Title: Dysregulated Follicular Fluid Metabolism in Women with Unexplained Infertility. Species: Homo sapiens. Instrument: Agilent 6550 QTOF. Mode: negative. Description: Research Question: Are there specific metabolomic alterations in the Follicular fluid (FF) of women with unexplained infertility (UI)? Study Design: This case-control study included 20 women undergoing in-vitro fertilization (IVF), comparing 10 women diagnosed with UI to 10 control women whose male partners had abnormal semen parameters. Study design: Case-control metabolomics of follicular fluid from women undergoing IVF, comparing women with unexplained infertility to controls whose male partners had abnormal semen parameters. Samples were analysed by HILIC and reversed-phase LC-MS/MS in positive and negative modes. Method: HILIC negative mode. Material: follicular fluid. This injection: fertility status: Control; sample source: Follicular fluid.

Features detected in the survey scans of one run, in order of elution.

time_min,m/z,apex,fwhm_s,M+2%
3.97,328.8772,3.2e2,11,-
3.99,151.9200,5.7e2,13,-
3.99,101.9244,5.1e2,55,-
3.99,159.9803,3.3e2,17,-
4.00,166.9225,8.5e2,14,-
4.00,169.0102,8.4e2,9,-
4.00,162.8952,7.9e2,38,-
4.00,100.9129,6.6e2,6,-
4.00,373.9017,3.9e2,32,-
4.02,161.8451,8.6e2,26,-
4.02,258.8129,4.8e2,15,-
4.02,127.0040,4.4e2,36,-
4.02,236.7585,4.0e2,5,-
4.02,218.8091,3.9e2,9,-
4.02,162.0179,3.8e2,11,-
4.04,183.9128,6.0e2,12,-
4.04,154.9737,4.1e2,9,-
4.05,276.8246,6.6e2,25,-
4.05,144.8717,4.4e2,5,-
4.05,216.8072,3.0e2,11,-
4.07,206.8735,6.3e2,11,-
4.07,166.8344,5.5e2,19,-
4.07,202.9159,4.7e2,26,-
4.07,149.0440,4.5e2,15,-
4.07,226.9254,3.9e2,13,-
4.07,175.9595,3.8e2,13,-
4.07,278.8186,3.5e2,7,-
4.13,275.0879,8.6e2,9,-
4.13,259.1302,7.6e2,19,-
4.13,259.0225,5.7e2,48,-
4.13,312.8754,4.6e2,13,-
4.13,294.8343,4.5e2,17,-
4.13,194.9067,4.1e2,9,-
4.13,117.0546,3.3e2,8,-
4.16,181.8968,7.8e2,32,-
4.16,125.0236,4.5e2,7,-
4.18,215.8864,8.3e2,23,-
4.18,178.9931,8.3e2,26,-
4.18,161.8561,3.3e2,10,-
4.20,200.9189,8.2e2,26,-
